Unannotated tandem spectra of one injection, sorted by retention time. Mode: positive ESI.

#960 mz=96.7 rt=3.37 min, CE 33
68.9[1], 96.9[100]

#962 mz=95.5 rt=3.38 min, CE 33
63.0[1], 68.0[1], 74.1[1], 95.8[100]

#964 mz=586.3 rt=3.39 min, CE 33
568.5[100]

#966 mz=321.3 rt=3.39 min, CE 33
164.1[3], 182.0[100], 302.3[4], 303.2[11]

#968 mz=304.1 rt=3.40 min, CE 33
199.0[22], 228.1[4], 271.1[3], 272.2[3], 285.2[15], 286.3[31], 286.9[100]

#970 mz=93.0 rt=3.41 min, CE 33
60.7[2], 74.9[2], 93.0[100]

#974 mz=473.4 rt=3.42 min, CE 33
163.0[100], 164.1[9], 375.4[5], 455.4[2]

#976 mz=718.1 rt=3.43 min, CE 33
492.4[3], 524.3[46], 537.7[2], 538.4[5], 554.6[2], 555.5[4], 556.3[7], 654.2[5], 661.6[5], 662.3[7], 686.2[100], 696.4[4], 700.2[7]

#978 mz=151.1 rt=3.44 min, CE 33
123.0[100], 124.0[17], 151.1[22]

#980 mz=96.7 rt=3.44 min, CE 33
68.0[1], 68.9[1], 78.9[1], 96.8[100]

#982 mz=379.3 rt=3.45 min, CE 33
213.2[4], 219.2[6], 241.0[3], 247.1[55], 248.2[7], 259.1[9], 273.1[14], 288.3[4], 291.2[100], 292.3[15], 329.4[23], 330.4[3], 347.3[87], 348.3[5], 360.8[24], 361.4[98], 362.4[66], 363.4[5]

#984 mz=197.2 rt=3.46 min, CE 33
107.0[3], 135.1[57], 161.0[12], 163.9[16], 179.1[100]

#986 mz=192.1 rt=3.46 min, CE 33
174.8[100]

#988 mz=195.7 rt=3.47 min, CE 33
163.1[36], 163.8[100], 167.0[2], 177.1[9], 178.0[12], 179.0[5], 181.9[5]

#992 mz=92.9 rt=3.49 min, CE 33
61.0[1], 73.8[2], 93.0[100]

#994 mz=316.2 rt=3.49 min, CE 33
272.3[37], 298.3[100]

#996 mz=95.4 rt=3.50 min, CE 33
93.8[100]

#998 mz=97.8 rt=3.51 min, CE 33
54.9[2], 68.9[2], 97.9[100]

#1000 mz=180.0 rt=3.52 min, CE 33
123.0[2], 132.0[13], 133.0[49], 134.1[32], 135.0[5], 137.2[2], 146.9[4], 148.0[6], 150.9[10], 152.1[4], 161.0[11], 162.2[24], 163.0[100], 180.1[4]

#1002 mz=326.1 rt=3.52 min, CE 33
145.0[3], 163.1[8], 191.1[27], 192.1[2], 272.8[3], 307.5[3], 308.3[16], 308.9[100]

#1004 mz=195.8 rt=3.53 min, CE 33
163.2[22], 164.0[100], 177.0[5], 178.1[8], 178.9[3], 181.9[5]

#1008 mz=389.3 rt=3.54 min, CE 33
313.2[100], 314.2[28], 324.2[4], 325.3[43], 326.2[20], 342.5[4], 343.3[15], 344.5[7], 370.5[9], 371.4[72], 372.4[36]

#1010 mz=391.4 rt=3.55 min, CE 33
149.0[4], 313.3[31], 314.2[73], 315.3[13], 325.5[8], 326.3[38], 327.3[9], 328.3[2], 343.4[2], 344.3[18], 345.3[3], 372.4[100], 373.4[21], 374.5[2]

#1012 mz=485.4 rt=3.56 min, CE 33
203.1[2], 249.2[14], 259.2[10], 305.1[9], 323.2[100], 324.3[15], 449.3[3], 457.3[8], 458.4[2], 467.4[2], 475.1[4]

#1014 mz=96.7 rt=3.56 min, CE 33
69.0[1], 97.0[100]

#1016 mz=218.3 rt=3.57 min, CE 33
69.8[6], 88.0[22], 101.9[19], 105.9[21], 174.1[5], 200.2[100], 201.2[16]

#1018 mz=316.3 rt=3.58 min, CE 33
298.4[100]

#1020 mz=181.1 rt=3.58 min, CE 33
132.1[2], 133.0[55], 134.0[100], 135.0[32], 136.1[3], 160.9[2], 161.9[4]

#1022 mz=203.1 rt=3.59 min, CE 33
156.0[3], 158.3[9], 159.1[100], 159.9[8], 165.3[2], 167.1[5], 185.2[27], 186.1[3]

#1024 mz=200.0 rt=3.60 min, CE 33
181.2[4], 182.1[100], 183.1[5]

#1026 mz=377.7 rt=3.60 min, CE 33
150.0[15], 227.2[15], 248.2[40], 264.2[18], 280.1[13], 303.5[15], 331.3[17], 332.4[21], 333.3[93], 334.4[63], 340.3[19], 344.4[23], 345.3[15], 346.3[23], 349.3[15], 358.4[51], 359.3[100], 360.3[79]

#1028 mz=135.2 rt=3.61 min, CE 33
89.0[5], 135.0[100]

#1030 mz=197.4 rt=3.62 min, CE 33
163.0[2], 164.0[3], 180.1[6], 181.2[100]

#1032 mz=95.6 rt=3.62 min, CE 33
94.9[100], 96.0[58]

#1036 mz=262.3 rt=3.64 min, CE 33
200.3[100], 201.3[12], 244.3[12]

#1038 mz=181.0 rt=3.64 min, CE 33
132.3[7], 133.0[64], 134.0[100], 135.0[20], 161.0[3], 162.1[3], 163.1[5]

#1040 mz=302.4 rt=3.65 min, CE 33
242.3[100], 243.3[14], 284.3[4]

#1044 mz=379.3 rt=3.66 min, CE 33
241.3[4], 259.1[24], 260.1[2], 273.1[63], 274.2[8], 291.0[7], 329.3[29], 330.3[4], 347.4[20], 348.5[3], 360.5[5], 361.2[100], 362.3[42], 363.2[3]

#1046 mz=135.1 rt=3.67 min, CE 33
89.1[23], 106.9[1], 117.0[1], 135.0[100]

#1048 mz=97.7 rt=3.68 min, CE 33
54.9[1], 68.8[3], 98.1[100]

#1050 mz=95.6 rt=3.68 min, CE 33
94.9[95], 95.9[100]

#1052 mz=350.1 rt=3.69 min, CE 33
332.3[100]

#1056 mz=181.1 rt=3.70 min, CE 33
131.9[4], 133.0[63], 134.0[100], 135.0[21], 149.1[2], 161.9[4], 163.0[12]

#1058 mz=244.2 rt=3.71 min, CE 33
200.2[100], 225.7[3], 226.3[14]

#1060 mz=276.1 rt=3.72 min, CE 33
232.2[3], 258.2[100]

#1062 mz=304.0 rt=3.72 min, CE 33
172.2[7], 199.0[6], 200.1[100], 218.2[18], 257.1[2], 285.4[4], 286.3[21], 287.0[18]

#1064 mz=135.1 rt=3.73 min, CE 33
89.0[48], 106.9[2], 117.0[2], 135.1[100]

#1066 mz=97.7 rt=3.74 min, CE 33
55.0[1], 68.8[3], 78.9[1], 97.8[100]

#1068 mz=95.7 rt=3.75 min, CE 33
94.8[79], 95.8[100]

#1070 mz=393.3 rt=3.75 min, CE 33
148.9[58], 150.0[39], 166.9[19], 185.1[17], 199.4[20], 203.1[27], 231.2[20], 243.0[20], 261.1[100], 262.1[31], 279.4[17], 280.2[21], 360.2[21], 362.4[16], 374.3[23], 375.3[33], 376.4[19], 384.1[80]

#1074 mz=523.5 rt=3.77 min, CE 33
192.2[12], 193.1[5], 227.3[4], 311.3[2], 313.3[3], 324.3[2], 325.4[3], 329.3[100], 330.3[26], 331.3[9], 457.5[3], 458.4[4], 459.4[3], 503.5[20], 504.5[34], 505.5[31], 506.5[8]

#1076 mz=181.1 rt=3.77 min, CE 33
132.0[4], 133.0[59], 134.0[100], 135.1[23], 149.0[2], 161.0[2], 161.9[4], 163.0[13]

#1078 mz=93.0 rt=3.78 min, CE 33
73.9[1], 93.1[100]

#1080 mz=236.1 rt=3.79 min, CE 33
104.0[2], 159.1[6], 200.1[3], 200.8[33], 217.3[2], 218.8[100]

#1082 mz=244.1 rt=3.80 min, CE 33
200.2[13], 226.2[100]

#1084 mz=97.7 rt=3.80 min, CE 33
54.9[2], 69.0[3], 97.9[100]

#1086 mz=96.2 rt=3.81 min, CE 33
67.0[1], 96.0[100]

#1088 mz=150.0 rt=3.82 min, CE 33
117.1[1], 122.2[7], 123.0[7], 129.9[3], 131.0[19], 132.0[21], 132.9[4], 148.0[2], 150.1[100]

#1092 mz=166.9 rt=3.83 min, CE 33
107.0[3], 111.0[4], 120.0[51], 121.0[23], 123.1[4], 130.9[3], 134.0[7], 134.9[100], 135.9[2], 137.8[10], 139.0[8], 148.1[12], 149.1[42], 150.0[66], 152.9[10], 166.9[5]

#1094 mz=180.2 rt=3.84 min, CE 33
132.0[4], 133.0[34], 134.1[43], 135.0[8], 161.1[3], 162.1[4], 163.0[100]

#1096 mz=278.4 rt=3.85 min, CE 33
149.0[75], 204.3[16], 204.9[66], 223.1[4], 234.3[100], 235.2[16], 259.6[2], 260.2[48], 261.2[7]

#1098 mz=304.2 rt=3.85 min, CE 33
166.1[100], 191.2[11], 199.1[9], 285.3[5], 286.3[9], 287.0[47]

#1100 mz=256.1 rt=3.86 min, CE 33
220.2[2], 228.1[5], 238.1[100], 239.1[56]

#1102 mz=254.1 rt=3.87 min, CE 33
149.1[3], 235.1[3], 237.0[100]

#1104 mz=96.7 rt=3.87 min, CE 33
55.0[1], 67.9[1], 68.9[1], 79.0[1], 96.8[100]

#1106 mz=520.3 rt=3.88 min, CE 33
201.1[62], 203.2[16], 219.0[11], 281.1[15], 305.1[49], 323.1[9], 357.2[14], 431.2[12], 449.4[26], 466.4[14], 467.2[100], 477.4[19], 484.9[21], 487.4[24], 488.5[10], 501.6[20], 502.3[59], 503.2[12]

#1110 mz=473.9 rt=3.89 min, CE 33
280.3[29], 281.2[14], 311.4[35], 383.2[20], 391.3[31], 392.3[79], 393.2[26], 412.4[100], 413.5[35], 429.5[22], 434.4[19], 454.5[44], 455.3[89], 456.3[56], 457.2[55], 458.2[24], 463.6[60], 464.3[84]

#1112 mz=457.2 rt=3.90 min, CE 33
133.0[7], 191.2[52], 209.1[31], 335.3[2], 367.3[2], 377.3[2], 395.1[2], 403.1[6], 420.6[4], 421.3[27], 439.2[100]

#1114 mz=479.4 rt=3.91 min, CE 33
289.1[11], 393.3[9], 394.4[2], 417.3[3], 435.4[100], 436.4[22]

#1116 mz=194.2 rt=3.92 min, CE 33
164.9[3], 165.9[100], 167.0[16]

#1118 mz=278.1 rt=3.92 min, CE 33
234.2[2], 260.3[100]

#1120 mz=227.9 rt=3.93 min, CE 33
195.2[3], 209.1[5], 210.9[100]

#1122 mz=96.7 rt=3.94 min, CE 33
55.0[1], 68.8[1], 79.0[1], 96.8[100]

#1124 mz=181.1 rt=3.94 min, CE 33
132.1[5], 133.0[64], 133.9[100], 135.0[20], 148.9[3], 161.0[3], 161.9[4], 163.0[23]

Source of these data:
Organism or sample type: Nicotiana tabacum
Sample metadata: strain: White Burley; method: LC-MS positive ion mode, Thermo LTQ; material: leaf
Study: M-CMV infected Nicotiana tabacum
